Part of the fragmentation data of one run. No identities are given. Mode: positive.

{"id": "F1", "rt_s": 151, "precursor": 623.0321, "peaks": [[289.9306, 58], [329.9471, 44], [331.9422, 82], [351.9514, 63], [393.9634, 201], [413.9702, 122], [415.9657, 111], [455.9817, 154], [457.9781, 44], [475.9894, 184], [477.9847, 304], [540.0034, 808], [541.0051, 81], [558.0143, 258], [559.0176, 39], [623.0320, 999]]}

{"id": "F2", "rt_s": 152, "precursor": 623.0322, "peaks": [[269.9227, 43], [289.9308, 65], [331.9435, 107], [333.9398, 45], [351.9504, 65], [353.9472, 41], [373.9549, 44], [393.9630, 196], [395.9588, 44], [413.9705, 135], [415.9658, 109], [455.9825, 164], [457.9778, 53], [475.9897, 188], [477.9852, 351], [540.0033, 891], [541.0056, 102], [558.0156, 313], [559.0182, 38], [623.0325, 999]]}

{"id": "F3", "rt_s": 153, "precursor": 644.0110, "peaks": [[540.0051, 78], [569.8915, 48], [582.0142, 49], [595.4385, 56], [602.0233, 287], [622.0533, 59], [644.0128, 999]]}

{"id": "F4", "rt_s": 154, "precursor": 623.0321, "peaks": [[289.9317, 59], [290.9146, 43], [291.9261, 46], [329.9479, 39], [331.9441, 107], [351.9512, 66], [353.9472, 36], [393.9637, 171], [395.9605, 41], [413.9706, 100], [415.9659, 115], [455.9828, 159], [457.9797, 60], [475.9887, 182], [477.9854, 341], [540.0038, 854], [541.0047, 102], [558.0146, 265], [623.0320, 999]]}

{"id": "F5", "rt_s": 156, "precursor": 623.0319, "peaks": [[289.9313, 58], [331.9430, 90], [351.9505, 57], [393.9637, 175], [413.9694, 118], [415.9661, 110], [455.9819, 162], [457.9768, 42], [475.9892, 167], [477.9855, 313], [478.9811, 38], [540.0042, 815], [541.0077, 100], [558.0139, 261], [623.0321, 999]]}

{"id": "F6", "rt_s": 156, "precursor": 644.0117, "peaks": [[272.9280, 52], [539.9971, 66], [602.0228, 234], [622.0304, 103], [644.0132, 999]]}

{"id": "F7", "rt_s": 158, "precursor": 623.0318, "peaks": [[269.9233, 37], [289.9319, 53], [331.9417, 84], [351.9524, 72], [393.9644, 140], [413.9707, 97], [415.9650, 104], [455.9826, 127], [457.9805, 39], [475.9884, 151], [477.9857, 287], [540.0044, 757], [541.0062, 83], [558.0151, 256], [623.0324, 999]]}

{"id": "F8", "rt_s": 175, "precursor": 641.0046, "peaks": [[256.9471, 329], [296.8923, 286], [338.8949, 346], [366.8731, 286], [602.0208, 965], [622.0302, 999]]}

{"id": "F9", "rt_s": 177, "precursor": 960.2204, "peaks": [[339.1837, 721], [340.1831, 128], [341.1989, 321], [343.2180, 53], [355.0579, 44], [357.1968, 92], [450.0423, 73], [622.0343, 50], [644.0094, 999], [645.0048, 193]]}

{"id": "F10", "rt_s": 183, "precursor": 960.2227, "peaks": [[326.1606, 44], [339.1839, 570], [340.1880, 140], [341.1992, 212], [342.2034, 123], [357.1974, 96], [386.1976, 98], [622.0257, 86], [644.0101, 999], [645.0131, 155]]}

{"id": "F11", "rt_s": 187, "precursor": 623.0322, "peaks": [[125.9663, 43], [287.9346, 49], [289.9309, 50], [290.9128, 39], [331.9444, 120], [333.9402, 39], [351.9501, 74], [393.9626, 191], [413.9690, 104], [415.9669, 118], [455.9829, 150], [457.9779, 71], [475.9889, 185], [477.9844, 326], [478.9849, 40], [540.0031, 905], [541.0076, 100], [558.0142, 265], [623.0323, 999]]}

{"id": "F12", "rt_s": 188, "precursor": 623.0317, "peaks": [[245.9212, 38], [269.9235, 47], [289.9305, 78], [331.9447, 88], [351.9510, 84], [353.9484, 40], [393.9629, 202], [413.9706, 118], [415.9657, 125], [455.9831, 171], [457.9773, 67], [475.9889, 198], [477.9849, 317], [540.0032, 896], [541.0072, 99], [558.0153, 312], [623.0315, 999]]}

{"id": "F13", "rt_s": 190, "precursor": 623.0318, "peaks": [[269.9236, 37], [287.9356, 42], [289.9313, 52], [290.9151, 41], [331.9426, 91], [351.9506, 71], [353.9443, 47], [373.9578, 38], [393.9628, 192], [413.9694, 126], [415.9657, 104], [455.9807, 144], [457.9781, 46], [475.9888, 188], [477.9849, 348], [540.0036, 829], [541.0070, 101], [558.0155, 295], [623.0321, 999]]}

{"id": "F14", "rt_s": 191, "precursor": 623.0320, "peaks": [[269.9246, 45], [289.9311, 46], [291.9261, 43], [331.9445, 96], [351.9517, 93], [373.9576, 39], [393.9626, 171], [395.9570, 38], [413.9713, 111], [415.9660, 142], [455.9835, 159], [457.9779, 46], [475.9890, 183], [477.9851, 350], [540.0038, 875], [541.0059, 95], [558.0158, 292], [623.0314, 999]]}

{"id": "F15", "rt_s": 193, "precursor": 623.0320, "peaks": [[269.9232, 37], [289.9306, 47], [290.9152, 38], [331.9435, 94], [351.9492, 74], [353.9454, 40], [393.9642, 181], [413.9703, 123], [415.9677, 115], [455.9835, 143], [457.9799, 51], [475.9894, 179], [477.9855, 316], [478.9824, 40], [540.0040, 812], [541.0064, 89], [558.0156, 275], [623.0323, 999]]}

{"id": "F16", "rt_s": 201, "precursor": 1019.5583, "peaks": [[140.0824, 169], [150.0677, 349], [168.0803, 273], [215.0987, 103], [243.0972, 291], [308.1526, 109], [334.1653, 868], [335.1679, 193], [352.1786, 903], [353.1810, 229], [420.1835, 930], [421.1864, 293], [447.2529, 122], [465.2646, 999], [466.2679, 205], [533.2706, 133], [733.3964, 150], [734.3995, 106], [974.5457, 99], [983.5349, 209], [1001.5463, 352], [1002.5386, 269]]}

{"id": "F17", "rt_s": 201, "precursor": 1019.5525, "peaks": [[140.0833, 208], [150.0682, 171], [168.0820, 380], [215.1001, 142], [243.0979, 279], [295.1545, 115], [334.1658, 892], [335.1665, 216], [352.1770, 874], [353.1770, 121], [420.1846, 913], [421.1902, 279], [447.2549, 100], [465.2649, 999], [466.2666, 211], [733.3937, 270], [734.3952, 93], [902.4766, 100], [983.5300, 147], [984.5359, 117], [1001.5462, 375], [1002.5391, 212]]}

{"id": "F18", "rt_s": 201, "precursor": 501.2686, "peaks": [[140.0831, 378], [150.0674, 999], [168.0831, 233], [170.0765, 211], [185.0696, 190], [215.0986, 164], [226.1341, 70], [254.1348, 72], [274.1292, 275], [328.1982, 69], [334.1622, 229], [338.1643, 73], [351.1534, 81], [360.1615, 112], [366.2090, 77], [389.7218, 228], [390.2222, 141], [476.7289, 83], [489.2307, 96], [498.2383, 579], [498.7390, 550], [499.2387, 108]]}

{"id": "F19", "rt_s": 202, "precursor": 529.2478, "peaks": [[150.0679, 572], [168.0816, 59], [295.1569, 54], [308.1202, 283], [309.1191, 101], [346.6509, 73], [368.1623, 63], [391.1712, 55], [395.1732, 61], [395.6610, 77], [461.6964, 82], [470.7067, 97], [471.2148, 91], [476.2101, 73], [477.1966, 67], [484.2266, 68], [498.2192, 54], [507.2385, 172], [507.7460, 126], [520.2435, 165], [520.7452, 96], [529.2469, 999]]}

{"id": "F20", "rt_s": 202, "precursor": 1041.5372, "peaks": [[243.0980, 60], [644.0096, 50], [951.4638, 152], [952.4623, 82], [953.4497, 43], [997.5116, 32], [1041.5323, 999]]}

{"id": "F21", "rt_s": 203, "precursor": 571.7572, "peaks": [[150.0694, 314], [151.0717, 45], [280.0971, 47], [308.1169, 183], [331.1275, 69], [354.1254, 53], [393.1461, 73], [433.6675, 141], [434.1704, 46], [435.6631, 41], [442.6761, 60], [446.1647, 32], [483.2018, 145], [483.7052, 107], [492.2097, 999], [492.7109, 605], [493.2103, 238], [494.7045, 65], [503.1955, 68], [541.2122, 36], [542.2015, 32], [571.7584, 205]]}

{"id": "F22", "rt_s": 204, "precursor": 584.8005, "peaks": [[106.0375, 228], [140.0832, 999], [150.0680, 498], [151.0675, 111], [168.0804, 907], [186.0929, 164], [251.1216, 181], [334.1640, 307], [335.1692, 163], [415.2408, 98], [429.7446, 96], [436.2389, 211], [447.2548, 196], [450.2640, 100], [451.2660, 85], [464.2625, 246], [465.2815, 86], [492.2764, 145], [539.3102, 165], [558.0184, 160], [559.3331, 98], [560.3171, 87]]}

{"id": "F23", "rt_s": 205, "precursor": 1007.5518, "peaks": [[142.0640, 81], [150.0673, 103], [215.1010, 228], [243.0966, 486], [308.1480, 355], [309.1689, 121], [311.1657, 71], [326.1612, 598], [327.1618, 153], [420.1874, 999], [421.1898, 353], [421.2425, 72], [439.2477, 535], [440.2524, 76], [533.2729, 95], [664.3704, 78], [729.3967, 83], [747.4159, 114], [848.4653, 218], [849.4525, 92], [989.5369, 304], [990.5407, 127]]}

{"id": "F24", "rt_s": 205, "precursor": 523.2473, "peaks": [[86.0660, 73], [114.0649, 126], [136.0897, 115], [142.0629, 109], [150.0680, 999], [170.0989, 111], [264.1103, 88], [308.1166, 442], [333.1449, 79], [346.1503, 87], [355.1562, 103], [368.7291, 111], [435.6768, 92], [447.1219, 103], [457.7038, 164], [465.1768, 73], [492.2230, 146], [492.7277, 103], [501.2131, 78], [501.7401, 146], [514.2405, 172], [523.2478, 548]]}

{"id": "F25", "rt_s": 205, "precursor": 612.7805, "peaks": [[140.0858, 45], [150.0680, 60], [168.0803, 34], [208.0773, 29], [430.1932, 26], [479.2262, 44], [484.1753, 38], [488.2243, 999], [488.7258, 490], [489.2298, 171], [490.2222, 57], [491.2340, 26], [520.2249, 326], [520.7226, 199], [521.2258, 81], [521.7330, 34], [580.7787, 128], [581.2861, 93], [581.7829, 46], [583.7889, 102], [584.2892, 52], [612.7794, 156]]}

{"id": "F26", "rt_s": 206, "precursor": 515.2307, "peaks": [[150.0686, 827], [151.0717, 102], [294.1165, 70], [303.1234, 68], [308.1165, 416], [309.1195, 87], [332.1334, 72], [354.1474, 99], [368.1481, 62], [377.1531, 63], [434.6787, 69], [448.1849, 58], [449.1669, 54], [456.6893, 149], [457.1877, 81], [484.2088, 62], [493.2182, 124], [493.7183, 74], [505.2037, 84], [506.2249, 168], [506.7257, 130], [515.2302, 999]]}

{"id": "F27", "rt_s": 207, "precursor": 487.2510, "peaks": [[120.0553, 93], [142.0993, 362], [150.0682, 999], [151.0709, 86], [167.0608, 138], [170.0754, 629], [170.0945, 371], [215.1015, 205], [224.0857, 122], [243.0958, 173], [250.1024, 77], [253.1407, 76], [268.1161, 556], [295.1523, 171], [298.1424, 159], [326.1409, 81], [370.7124, 93], [375.7064, 88], [384.7097, 130], [385.2073, 92], [419.2213, 103], [437.2344, 99]]}

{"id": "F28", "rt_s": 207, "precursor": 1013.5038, "peaks": [[150.0663, 8], [506.2207, 6], [506.7350, 6], [515.2288, 85], [515.7314, 70], [516.2329, 14], [524.2374, 9], [559.2582, 6], [660.3020, 8], [743.3334, 5], [969.4800, 15], [970.4857, 11], [995.4931, 18], [996.4911, 13], [1010.4863, 8], [1010.9880, 10], [1011.4929, 7], [1013.5044, 999]]}

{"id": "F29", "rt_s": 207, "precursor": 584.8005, "peaks": [[106.0383, 85], [140.0825, 999], [141.0869, 90], [150.0684, 529], [151.0730, 108], [168.0811, 785], [169.0845, 178], [186.0931, 129], [223.1259, 85], [251.1227, 127], [334.1683, 311], [335.1623, 84], [352.1791, 89], [371.7079, 107], [429.2343, 90], [436.2407, 136], [464.2598, 150], [474.2659, 77], [492.2802, 95], [556.2797, 81], [558.0092, 83], [575.3225, 68]]}

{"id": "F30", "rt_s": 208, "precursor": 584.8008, "peaks": [[70.0328, 75], [140.0837, 999], [150.0688, 308], [168.0802, 758], [169.0830, 55], [179.0619, 69], [186.0913, 93], [223.1265, 77], [251.1238, 73], [333.1747, 67], [334.1678, 415], [371.7076, 76], [419.2570, 77], [429.2358, 82], [436.2442, 144], [447.2572, 63], [450.7639, 53], [451.2476, 60], [464.2619, 98], [492.2774, 123], [559.3191, 73], [575.3143, 63]]}

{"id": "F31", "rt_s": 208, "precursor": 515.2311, "peaks": [[142.0990, 118], [150.0681, 780], [151.0711, 200], [234.0819, 90], [281.1146, 90], [294.1196, 99], [308.1152, 480], [309.1171, 169], [345.1371, 115], [346.1331, 99], [354.1473, 138], [368.1499, 124], [377.1510, 192], [377.6540, 97], [384.1427, 105], [434.6855, 139], [456.6867, 294], [484.2093, 152], [493.2187, 130], [505.2035, 111], [506.2286, 218], [515.2282, 999]]}

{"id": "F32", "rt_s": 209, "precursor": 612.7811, "peaks": [[70.0346, 50], [140.0824, 297], [150.0680, 222], [168.0812, 227], [215.1017, 72], [308.1162, 66], [334.1638, 97], [436.2419, 48], [488.2255, 999], [488.7246, 598], [489.2302, 149], [490.2237, 68], [499.2559, 83], [520.2266, 340], [520.7260, 129], [521.2314, 94], [580.7806, 79], [581.2809, 76], [581.7813, 60], [583.7878, 118], [584.2883, 57], [612.7771, 119]]}

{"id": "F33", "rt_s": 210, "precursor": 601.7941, "peaks": [[70.0331, 211], [116.0440, 64], [120.0539, 72], [140.0831, 999], [141.0861, 111], [150.0681, 449], [151.0716, 82], [168.0806, 640], [170.0757, 127], [186.0923, 150], [215.1008, 125], [220.1169, 66], [223.1257, 52], [243.0972, 64], [251.1247, 103], [295.1525, 84], [308.1165, 118], [324.1804, 52], [334.1655, 374], [335.1687, 58], [352.1787, 73], [464.2273, 52]]}

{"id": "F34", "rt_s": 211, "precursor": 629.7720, "peaks": [[150.0689, 102], [251.1174, 44], [360.1466, 41], [364.6546, 52], [421.6752, 42], [491.7127, 45], [497.6987, 44], [505.1491, 43], [505.2178, 999], [505.7198, 562], [506.2184, 68], [507.7223, 49], [508.2220, 59], [508.7208, 45], [528.2109, 59], [537.2178, 157], [537.7197, 196], [538.2149, 80], [597.7706, 159], [598.2622, 163], [598.7783, 46], [629.7788, 210]]}

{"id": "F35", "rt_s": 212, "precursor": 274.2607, "peaks": [[70.0319, 27], [84.9304, 56], [88.0460, 98], [102.0633, 53], [106.0597, 84], [141.0036, 26], [152.9259, 23], [158.9066, 70], [176.9143, 24], [228.2141, 30], [228.9430, 25], [230.9403, 35], [231.2327, 24], [256.2483, 300], [257.2509, 49], [274.2602, 999]]}

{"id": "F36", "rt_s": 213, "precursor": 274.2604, "peaks": [[70.0349, 18], [71.0554, 19], [84.9295, 31], [88.0463, 84], [99.9595, 30], [102.0619, 30], [106.0578, 49], [117.9713, 25], [158.9057, 22], [176.9132, 17], [212.2187, 70], [230.2330, 31], [250.9236, 15], [256.2480, 186], [257.2520, 40], [258.2550, 16], [274.2609, 999]]}

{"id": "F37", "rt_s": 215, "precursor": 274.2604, "peaks": [[70.0326, 28], [84.9288, 18], [88.0461, 81], [102.0609, 70], [106.0590, 115], [115.9825, 18], [130.9802, 26], [158.9053, 50], [160.8981, 18], [170.9330, 20], [173.0783, 27], [180.9099, 18], [188.8993, 21], [218.8982, 18], [230.2288, 27], [256.2485, 162], [257.2540, 27], [274.2605, 999]]}

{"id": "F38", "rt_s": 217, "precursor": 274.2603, "peaks": [[84.9288, 63], [88.0463, 107], [99.9581, 39], [103.0687, 17], [106.0594, 50], [158.9038, 52], [167.0000, 22], [176.9182, 21], [192.8915, 24], [214.9005, 21], [230.2356, 35], [232.9179, 18], [256.2503, 189], [257.2473, 20], [258.2563, 25], [274.2601, 999]]}

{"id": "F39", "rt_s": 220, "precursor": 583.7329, "peaks": [[114.0641, 514], [120.0540, 173], [142.0628, 918], [170.0756, 642], [197.1088, 283], [215.1029, 430], [215.1185, 387], [225.1068, 231], [227.9858, 564], [229.9837, 542], [250.1027, 268], [298.1464, 215], [308.1486, 276], [326.1556, 148], [361.6880, 371], [384.2050, 280], [391.1901, 999], [392.1962, 180], [409.2041, 390], [425.2340, 203], [441.2365, 286], [441.7353, 197]]}

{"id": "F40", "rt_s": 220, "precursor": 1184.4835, "peaks": [[215.1021, 374], [215.1199, 407], [227.9849, 259], [229.9834, 216], [243.0972, 772], [244.1007, 149], [308.1477, 148], [384.2053, 664], [391.1894, 396], [409.2014, 282], [498.0986, 993], [499.1007, 280], [500.0966, 999], [501.0999, 236], [550.2856, 495], [551.2881, 157], [581.1384, 192], [583.1368, 163], [1164.4709, 440], [1165.4738, 318], [1166.4695, 551], [1167.4736, 349]]}

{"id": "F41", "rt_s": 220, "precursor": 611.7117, "peaks": [[227.9848, 167], [229.9830, 176], [271.0950, 52], [280.0992, 53], [331.1276, 65], [345.1248, 63], [354.1299, 91], [386.0309, 78], [388.0298, 71], [473.1311, 49], [474.1223, 38], [522.1613, 69], [522.6636, 47], [523.1611, 95], [523.6606, 51], [531.1647, 875], [531.6667, 440], [532.1652, 999], [532.6664, 544], [533.1666, 172], [533.6674, 50], [611.7114, 361]]}

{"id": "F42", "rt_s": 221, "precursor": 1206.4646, "peaks": [[531.6656, 27], [532.1646, 28], [610.7116, 26], [611.7062, 38], [612.2166, 41], [1045.3755, 165], [1046.3739, 85], [1047.3750, 147], [1048.3738, 95], [1204.4666, 901], [1206.4642, 999]]}

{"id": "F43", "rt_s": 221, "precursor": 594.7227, "peaks": [[114.0650, 504], [142.0624, 999], [170.0752, 552], [197.1106, 342], [215.1009, 528], [215.1208, 533], [225.1075, 183], [227.9855, 696], [229.9839, 719], [243.0986, 213], [298.1450, 260], [308.1483, 240], [321.1457, 188], [326.1573, 188], [361.6882, 316], [384.2044, 323], [391.1906, 906], [409.2026, 376], [425.2366, 262], [441.2341, 442], [441.7367, 192], [508.2734, 200]]}

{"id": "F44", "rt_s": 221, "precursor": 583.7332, "peaks": [[114.0652, 543], [120.0543, 184], [142.0618, 921], [170.0754, 733], [197.1095, 348], [215.1031, 447], [215.1182, 451], [225.1069, 284], [227.9849, 440], [229.9847, 594], [243.0978, 157], [250.1055, 210], [308.1500, 216], [326.1610, 155], [361.6887, 222], [362.1874, 160], [391.1886, 999], [392.1921, 240], [406.2098, 165], [409.2007, 273], [425.2324, 193], [441.7379, 148]]}

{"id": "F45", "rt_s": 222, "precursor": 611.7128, "peaks": [[227.9854, 248], [229.9839, 183], [271.0921, 65], [280.0989, 105], [308.1458, 67], [331.1274, 91], [345.1199, 64], [354.1286, 120], [386.0297, 64], [388.0269, 121], [473.1247, 56], [522.1578, 142], [522.6636, 83], [523.1584, 159], [523.6616, 93], [531.1658, 741], [531.6653, 552], [532.1641, 999], [532.6667, 524], [533.1673, 246], [534.1687, 82], [611.7141, 304]]}

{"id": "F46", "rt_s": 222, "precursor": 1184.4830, "peaks": [[215.1011, 454], [215.1212, 471], [227.9847, 236], [229.9837, 247], [243.0978, 748], [244.1013, 223], [308.1479, 157], [326.1469, 145], [384.2057, 557], [385.2098, 144], [391.1884, 435], [409.2028, 337], [498.0989, 999], [499.1003, 267], [500.0961, 926], [501.1016, 201], [550.2840, 430], [581.1414, 142], [1164.4729, 341], [1165.4711, 250], [1166.4692, 318], [1167.4778, 176]]}

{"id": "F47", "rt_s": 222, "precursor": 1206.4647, "peaks": [[158.9437, 30], [220.1032, 32], [226.9344, 31], [532.1686, 32], [643.9953, 31], [1045.3778, 191], [1046.3706, 113], [1047.3748, 177], [1048.3719, 95], [1049.3861, 75], [1189.4392, 43], [1204.3276, 30], [1204.4628, 714], [1206.4603, 999]]}

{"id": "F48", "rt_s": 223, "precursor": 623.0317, "peaks": [[287.9355, 38], [289.9297, 70], [290.9167, 42], [331.9427, 103], [351.9518, 73], [353.9477, 52], [393.9630, 196], [413.9707, 110], [415.9666, 119], [455.9820, 196], [457.9801, 60], [475.9890, 198], [477.9859, 359], [478.9834, 44], [540.0041, 932], [541.0062, 110], [558.0154, 279], [559.0153, 43], [623.0323, 999]]}

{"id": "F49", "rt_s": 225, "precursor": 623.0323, "peaks": [[269.9228, 42], [289.9298, 70], [329.9479, 36], [331.9439, 102], [351.9515, 58], [353.9460, 34], [373.9571, 37], [393.9625, 185], [413.9715, 118], [415.9653, 109], [455.9828, 147], [457.9769, 57], [475.9893, 208], [477.9848, 306], [540.0039, 808], [541.0068, 70], [558.0155, 272], [559.0176, 38], [623.0317, 999]]}

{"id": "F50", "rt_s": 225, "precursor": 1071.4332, "peaks": [[187.1045, 191], [215.1005, 429], [227.9886, 101], [229.9837, 162], [243.0957, 733], [244.1023, 89], [268.1143, 182], [271.1526, 117], [326.1421, 148], [373.0649, 84], [437.2343, 394], [438.2394, 141], [498.0990, 999], [499.0992, 213], [500.0954, 853], [501.0988, 146], [581.1365, 103], [583.1371, 91], [1051.4131, 113], [1052.4341, 110], [1053.4263, 261], [1054.4304, 151]]}

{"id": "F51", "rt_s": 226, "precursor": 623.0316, "peaks": [[289.9291, 50], [331.9435, 98], [351.9503, 70], [353.9461, 38], [393.9637, 182], [395.9585, 43], [413.9702, 125], [415.9665, 107], [455.9822, 204], [457.9785, 50], [475.9903, 203], [477.9850, 352], [478.9825, 46], [540.0038, 935], [541.0049, 103], [558.0144, 300], [623.0313, 999]]}

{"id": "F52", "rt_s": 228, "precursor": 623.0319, "peaks": [[289.9305, 50], [291.9242, 39], [329.9457, 38], [331.9424, 78], [351.9510, 70], [393.9630, 188], [395.9580, 36], [413.9723, 118], [415.9659, 114], [455.9818, 156], [457.9770, 51], [475.9890, 208], [477.9858, 329], [478.9850, 39], [540.0038, 813], [541.0067, 104], [558.0145, 261], [623.0322, 999]]}

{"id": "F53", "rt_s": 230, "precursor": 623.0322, "peaks": [[269.9238, 40], [289.9310, 48], [290.9162, 42], [331.9436, 88], [333.9392, 45], [351.9514, 73], [353.9461, 40], [393.9627, 182], [395.9603, 39], [413.9692, 125], [415.9672, 97], [455.9823, 175], [457.9783, 46], [475.9893, 171], [477.9853, 313], [478.9838, 35], [540.0038, 821], [541.0061, 89], [558.0159, 256], [559.0156, 34], [623.0317, 999]]}

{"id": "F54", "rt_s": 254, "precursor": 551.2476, "peaks": [[148.9984, 117], [212.9638, 44], [230.9756, 74], [235.1505, 33], [238.9455, 34], [248.9869, 200], [288.9063, 46], [325.2231, 999], [326.2289, 196], [341.0406, 73], [367.2432, 37], [413.1884, 70], [415.1911, 35], [437.1825, 41], [551.2502, 114]]}

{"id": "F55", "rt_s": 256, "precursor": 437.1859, "peaks": [[188.8972, 52], [216.9356, 55], [276.8296, 53], [303.1064, 56], [375.1435, 59], [391.1460, 96], [409.1417, 112], [437.1879, 999]]}

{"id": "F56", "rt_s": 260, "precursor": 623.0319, "peaks": [[269.9248, 42], [289.9318, 44], [331.9439, 99], [351.9491, 77], [393.9627, 198], [395.9605, 38], [413.9705, 139], [415.9651, 116], [455.9823, 164], [457.9787, 64], [475.9901, 184], [477.9852, 350], [478.9813, 42], [540.0037, 887], [541.0062, 99], [558.0153, 316], [623.0314, 999]]}

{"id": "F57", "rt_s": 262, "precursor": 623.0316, "peaks": [[287.9335, 37], [289.9302, 59], [329.9471, 36], [331.9438, 111], [333.9399, 41], [351.9519, 80], [353.9447, 53], [373.9568, 42], [393.9625, 179], [413.9698, 129], [415.9661, 120], [455.9825, 174], [457.9774, 57], [475.9886, 205], [477.9846, 320], [478.9832, 37], [540.0041, 826], [541.0050, 100], [558.0161, 270], [623.0314, 999]]}

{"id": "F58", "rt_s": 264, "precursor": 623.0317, "peaks": [[289.9302, 64], [331.9421, 103], [351.9519, 73], [373.9554, 40], [393.9630, 185], [413.9704, 114], [415.9658, 130], [455.9834, 163], [457.9775, 43], [475.9891, 190], [477.9846, 332], [478.9824, 52], [540.0043, 921], [541.0064, 113], [558.0140, 308], [559.0171, 44], [623.0322, 999]]}

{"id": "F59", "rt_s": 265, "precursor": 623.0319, "peaks": [[269.9241, 43], [289.9293, 71], [290.9151, 41], [291.9273, 46], [329.9472, 50], [331.9441, 140], [333.9393, 41], [351.9504, 67], [353.9471, 49], [373.9557, 52], [393.9627, 231], [413.9694, 150], [415.9667, 164], [455.9825, 185], [457.9783, 64], [475.9910, 221], [477.9854, 367], [540.0042, 931], [541.0072, 120], [558.0148, 354], [559.0148, 40], [623.0322, 999]]}

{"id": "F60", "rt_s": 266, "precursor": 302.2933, "peaks": [[84.9346, 29], [88.0458, 136], [105.0397, 44], [106.0573, 162], [144.0673, 36], [145.0762, 45], [216.9203, 30], [240.2506, 59], [258.2657, 71], [262.9139, 46], [284.2808, 228], [302.2935, 999]]}

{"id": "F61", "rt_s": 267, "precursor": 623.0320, "peaks": [[289.9292, 39], [331.9422, 104], [351.9516, 74], [353.9476, 38], [393.9624, 184], [395.9591, 36], [413.9707, 94], [415.9664, 93], [455.9828, 177], [457.9771, 55], [475.9880, 175], [477.9853, 309], [540.0040, 776], [541.0076, 82], [558.0151, 253], [623.0318, 999]]}

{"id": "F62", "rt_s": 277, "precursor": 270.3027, "peaks": [[115.9745, 13], [152.8665, 15], [158.9064, 37], [160.9018, 28], [163.9605, 13], [170.9404, 14], [172.0681, 13], [184.1843, 32], [186.2020, 306], [186.9036, 17], [187.2068, 26], [206.9948, 12], [256.0608, 12], [270.3011, 999]]}

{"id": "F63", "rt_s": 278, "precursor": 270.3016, "peaks": [[97.9646, 7], [100.0824, 11], [102.1009, 34], [103.1030, 7], [107.0573, 7], [114.1039, 10], [130.9775, 12], [134.9032, 6], [156.9337, 6], [158.9056, 6], [160.9041, 6], [184.1867, 36], [186.2018, 267], [187.2047, 41], [226.2359, 12], [270.3015, 999]]}

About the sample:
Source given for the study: Rivulariaceae
Instrument: maXis
Method: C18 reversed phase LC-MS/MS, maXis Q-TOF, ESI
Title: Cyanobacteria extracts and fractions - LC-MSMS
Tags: Rivulariaceae, Cyanobacteria
